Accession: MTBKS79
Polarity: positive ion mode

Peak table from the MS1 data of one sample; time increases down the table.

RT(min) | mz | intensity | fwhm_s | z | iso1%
49.70 | 1119.654 | 1.5e4 | 117 | - | -
49.70 | 747.490 | 1.4e4 | 14 | - | -
49.74 | 1041.781 | 2.0e4 | 26 | - | -
49.74 | 1101.768 | 1.2e4 | 225 | 1 | 63
49.74 | 1310.053 | 1.2e4 | 22 | - | -
49.74 | 786.464 | 1.1e4 | 38 | - | -
49.77 | 1183.666 | 2.6e4 | 35 | - | -
49.77 | 778.548 | 2.4e4 | 29 | - | -
49.77 | 567.441 | 2.0e4 | 29 | - | -
49.77 | 766.523 | 9.6e3 | 35 | - | -
49.77 | 1060.513 | 9.6e3 | 24 | - | -
49.80 | 381.035 | 4.6e4 | 31 | - | -
49.80 | 747.539 | 1.0e4 | 9 | - | -
49.80 | 382.267 | 8.6e3 | 22 | - | -
49.83 | 189.018 | 2.1e4 | 86 | - | -
49.83 | 377.046 | 1.3e4 | 27 | - | -
49.83 | 607.292 | 1.0e4 | 24 | - | -
49.83 | 1146.757 | 1.0e4 | 9 | - | -
49.83 | 610.297 | 8.5e3 | 13 | - | -
49.86 | 382.029 | 3.6e4 | 40 | - | -
49.86 | 308.000 | 3.5e4 | 18 | - | -
49.86 | 188.019 | 3.0e4 | 17 | - | -
49.86 | 266.232 | 1.7e4 | 83 | - | -
49.86 | 117.589 | 1.5e4 | 47 | - | -
49.86 | 235.186 | 1.3e4 | 22 | - | -
49.89 | 309.998 | 2.5e4 | 15 | - | -
49.89 | 850.252 | 1.0e4 | 9 | - | -
49.89 | 1449.008 | 9.1e3 | 13 | - | -
49.92 | 189.018 | 1.7e4 | 22 | - | -
49.92 | 1124.798 | 8.8e3 | 15 | - | -
49.95 | 1114.846 | 2.0e4 | 28 | - | -
49.95 | 599.502 | 1.1e4 | 18 | - | -
49.98 | 640.287 | 1.0e4 | 11 | - | -
50.01 | 556.443 | 1.6e4 | 9 | - | -
50.01 | 609.269 | 1.5e4 | 35 | - | -
50.01 | 695.465 | 1.3e4 | 47 | - | -
50.01 | 377.046 | 1.3e4 | 17 | - | -
50.01 | 1138.848 | 1.3e4 | 18 | - | -
50.01 | 1295.762 | 1.2e4 | 26 | - | -
50.01 | 608.268 | 1.1e4 | 52 | - | -
50.01 | 1024.787 | 8.6e3 | 22 | - | -
50.04 | 188.019 | 3.0e4 | 39 | - | -
50.04 | 378.018 | 1.7e4 | 19 | - | -
50.04 | 463.131 | 1.5e4 | 86 | - | -
50.04 | 1140.862 | 1.1e4 | 24 | - | -
50.10 | 539.626 | 1.5e4 | 11 | - | -
50.10 | 1104.704 | 1.4e4 | 24 | - | -
50.10 | 269.808 | 1.3e4 | 15 | - | -
50.10 | 555.175 | 1.1e4 | 22 | - | -
50.10 | 811.376 | 9.7e3 | 37 | - | -
50.10 | 381.041 | 9.4e3 | 18 | - | -
50.14 | 308.000 | 3.5e4 | 9 | - | -
50.17 | 512.416 | 2.1e4 | 13 | - | -
50.17 | 235.174 | 1.6e4 | 41 | - | -
50.20 | 309.997 | 2.6e4 | 23 | - | -
50.20 | 827.563 | 1.3e4 | 50 | - | -
50.20 | 497.111 | 1.3e4 | 43 | - | -
50.20 | 717.526 | 1.1e4 | 38 | - | -
50.20 | 810.938 | 1.1e4 | 21 | - | -
50.23 | 381.035 | 4.4e4 | 24 | - | -
50.23 | 1153.156 | 1.1e4 | 17 | - | -
50.23 | 555.175 | 9.6e3 | 34 | - | -
50.29 | 380.041 | 2.0e4 | 74 | - | -
50.29 | 1417.037 | 1.3e4 | 25 | 1 | 85
50.29 | 811.401 | 1.0e4 | 41 | - | -
50.33 | 308.000 | 3.9e4 | 17 | - | -
50.33 | 188.021 | 1.4e4 | 58 | - | -
50.33 | 1115.849 | 1.2e4 | 51 | - | -
50.33 | 1125.725 | 9.9e3 | 15 | - | -
50.33 | 559.364 | 9.8e3 | 17 | - | -
50.36 | 366.282 | 2.6e4 | 25 | 2 | 25
50.36 | 826.560 | 2.5e4 | 107 | - | -
50.36 | 189.018 | 2.0e4 | 30 | - | -
50.39 | 732.580 | 5.0e4 | 27 | 1 | 36
50.39 | 1084.691 | 2.9e4 | 190 | 1 | 41
50.39 | 468.389 | 2.3e4 | 13 | - | -
50.39 | 366.272 | 1.9e4 | 27 | - | -
50.39 | 732.500 | 1.9e4 | 15 | - | -
50.39 | 1464.121 | 1.6e4 | 19 | 1 | 98
50.39 | 754.545 | 1.5e4 | 19 | - | -
50.39 | 117.590 | 9.3e3 | 42 | - | -
50.42 | 1443.050 | 1.6e4 | 30 | - | -
50.42 | 782.557 | 9.5e3 | 24 | - | -
50.45 | 1176.193 | 1.6e4 | 19 | - | -
50.45 | 759.573 | 1.5e4 | 15 | - | -
50.45 | 366.276 | 1.4e4 | 23 | - | -
50.45 | 1441.039 | 1.3e4 | 27 | - | -
50.45 | 235.185 | 1.1e4 | 64 | - | -
50.45 | 704.209 | 9.5e3 | 13 | - | -
50.48 | 1340.837 | 1.6e4 | 32 | 1 | 111
50.48 | 733.597 | 1.1e4 | 34 | - | -
50.48 | 378.018 | 1.1e4 | 15 | - | -
50.48 | 1119.768 | 1.0e4 | 46 | - | -
50.51 | 1146.756 | 1.4e4 | 28 | - | -
50.51 | 726.327 | 1.3e4 | 39 | - | -
50.51 | 871.525 | 1.1e4 | 45 | - | -
50.54 | 1176.696 | 1.5e4 | 30 | - | -
50.58 | 630.191 | 1.7e4 | 15 | - | -
50.58 | 424.363 | 1.5e4 | 8 | - | -
50.58 | 1153.155 | 9.8e3 | 17 | - | -
50.61 | 726.377 | 9.4e3 | 34 | - | -
50.64 | 376.021 | 2.1e4 | 13 | - | -
50.64 | 235.173 | 1.7e4 | 18 | - | -
50.64 | 1101.632 | 1.4e4 | 38 | - | -
50.64 | 828.576 | 1.4e4 | 32 | - | -
50.64 | 768.548 | 1.1e4 | 15 | - | -
50.67 | 758.570 | 3.0e4 | 71 | - | -
50.67 | 189.019 | 1.3e4 | 25 | - | -
50.67 | 223.476 | 1.1e4 | 18 | - | -
50.67 | 818.915 | 1.0e4 | 15 | - | -
50.67 | 359.750 | 1.0e4 | 9 | - | -
50.70 | 768.563 | 5.6e4 | 32 | 1 | 55
50.70 | 378.018 | 1.7e4 | 16 | - | -
50.70 | 612.208 | 1.6e4 | 28 | - | -
50.70 | 930.616 | 1.3e4 | 21 | - | -
50.70 | 1139.732 | 1.1e4 | 19 | - | -
50.73 | 780.555 | 5.5e4 | 93 | - | -
50.73 | 1065.636 | 1.2e4 | 24 | - | -
50.73 | 726.329 | 8.7e3 | 20 | - | -
50.76 | 703.510 | 3.5e4 | 122 | - | -
50.76 | 495.114 | 3.4e4 | 93 | - | -
50.76 | 589.483 | 2.0e4 | 24 | - | -
50.76 | 1101.633 | 1.5e4 | 33 | - | -
50.76 | 1140.700 | 1.2e4 | 9 | - | -
50.79 | 1124.721 | 3.9e4 | 48 | - | -
50.79 | 308.000 | 3.8e4 | 10 | - | -
50.79 | 188.019 | 3.4e4 | 85 | - | -
50.82 | 1023.782 | 1.6e4 | 18 | - | -
50.82 | 570.458 | 1.3e4 | 13 | - | -
50.82 | 999.773 | 9.6e3 | 33 | - | -
50.85 | 382.029 | 3.9e4 | 55 | - | -
50.85 | 728.366 | 9.5e3 | 28 | - | -
50.85 | 751.537 | 8.6e3 | 29 | - | -
50.88 | 810.900 | 2.3e4 | 35 | - | -
50.88 | 377.047 | 1.4e4 | 18 | - | -
50.88 | 736.492 | 1.2e4 | 52 | - | -
50.91 | 728.523 | 4.1e4 | 95 | 1 | 45
50.91 | 1317.755 | 2.8e4 | 119 | - | -
50.91 | 236.180 | 1.9e4 | 209 | - | -
50.91 | 1060.513 | 1.4e4 | 78 | - | -
50.91 | 223.476 | 9.5e3 | 30 | - | -
50.91 | 304.634 | 8.7e3 | 69 | - | -
50.94 | 1083.688 | 4.4e4 | 256 | - | -
50.94 | 382.029 | 3.7e4 | 17 | - | -
50.94 | 309.997 | 3.0e4 | 34 | - | -
50.94 | 781.558 | 3.0e4 | 67 | - | -
50.94 | 430.371 | 1.2e4 | 59 | - | -
50.94 | 562.353 | 1.0e4 | 10 | - | -
50.94 | 379.048 | 8.8e3 | 30 | - | -
50.94 | 562.363 | 8.7e3 | 40 | - | -
50.96 | 997.766 | 3.9e4 | 93 | 1 | 70
50.96 | 716.523 | 2.6e4 | 98 | 1 | 41
50.96 | 828.657 | 1.8e4 | 41 | 1 | 66
50.96 | 188.021 | 1.4e4 | 14 | - | -
50.96 | 1310.051 | 1.4e4 | 14 | - | -
50.99 | 1294.760 | 2.5e4 | 132 | - | -
50.99 | 311.995 | 1.1e4 | 23 | - | -
50.99 | 780.516 | 9.6e3 | 59 | - | -
51.02 | 188.020 | 2.7e4 | 9 | - | -
51.02 | 1038.793 | 2.0e4 | 85 | - | -
51.02 | 1062.509 | 1.5e4 | 72 | - | -
51.02 | 266.232 | 1.5e4 | 39 | - | -
51.02 | 541.282 | 1.4e4 | 26 | - | -
51.02 | 946.648 | 1.4e4 | 19 | - | -
51.02 | 666.604 | 1.0e4 | 17 | - | -
51.02 | 1092.842 | 9.0e3 | 21 | - | -
51.05 | 189.019 | 1.5e4 | 15 | - | -
51.05 | 610.211 | 9.6e3 | 50 | - | -
51.08 | 1021.767 | 2.1e4 | 39 | - | -
51.08 | 378.018 | 1.8e4 | 17 | - | -
51.08 | 702.537 | 1.5e4 | 14 | - | -
51.08 | 574.491 | 1.3e4 | 42 | - | -
51.11 | 381.035 | 5.0e4 | 28 | - | -
51.11 | 1139.575 | 1.5e4 | 85 | - | -
51.11 | 737.494 | 1.2e4 | 11 | - | -
51.11 | 1123.794 | 1.1e4 | 18 | - | -
51.14 | 1015.795 | 1.9e4 | 59 | - | -
51.14 | 377.046 | 1.2e4 | 14 | - | -
51.14 | 811.376 | 9.9e3 | 59 | - | -
51.17 | 117.590 | 1.5e4 | 113 | - | -
51.20 | 336.326 | 5.3e4 | 9 | - | -
51.20 | 1100.714 | 3.6e4 | 166 | - | -
51.20 | 378.018 | 1.7e4 | 9 | - | -
51.20 | 1341.842 | 1.4e4 | 20 | - | -
51.20 | 1120.654 | 9.2e3 | 34 | - | -
51.23 | 640.287 | 1.0e4 | 67 | - | -
51.26 | 658.510 | 2.0e4 | 39 | - | -
51.26 | 1085.692 | 1.7e4 | 15 | - | -
51.26 | 311.994 | 1.2e4 | 15 | - | -
51.26 | 702.475 | 9.8e3 | 70 | - | -
51.29 | 732.528 | 5.2e4 | 29 | - | -
51.29 | 614.484 | 1.5e4 | 27 | - | -
51.29 | 379.029 | 1.5e4 | 39 | - | -
51.32 | 308.000 | 4.5e4 | 32 | - | -
51.32 | 776.233 | 1.9e4 | 55 | - | -
51.32 | 1340.838 | 1.7e4 | 20 | - | -
51.32 | 641.270 | 1.3e4 | 50 | - | -
51.32 | 728.367 | 1.3e4 | 15 | - | -
51.32 | 1040.809 | 1.2e4 | 59 | - | -
51.35 | 377.032 | 2.3e4 | 102 | - | -
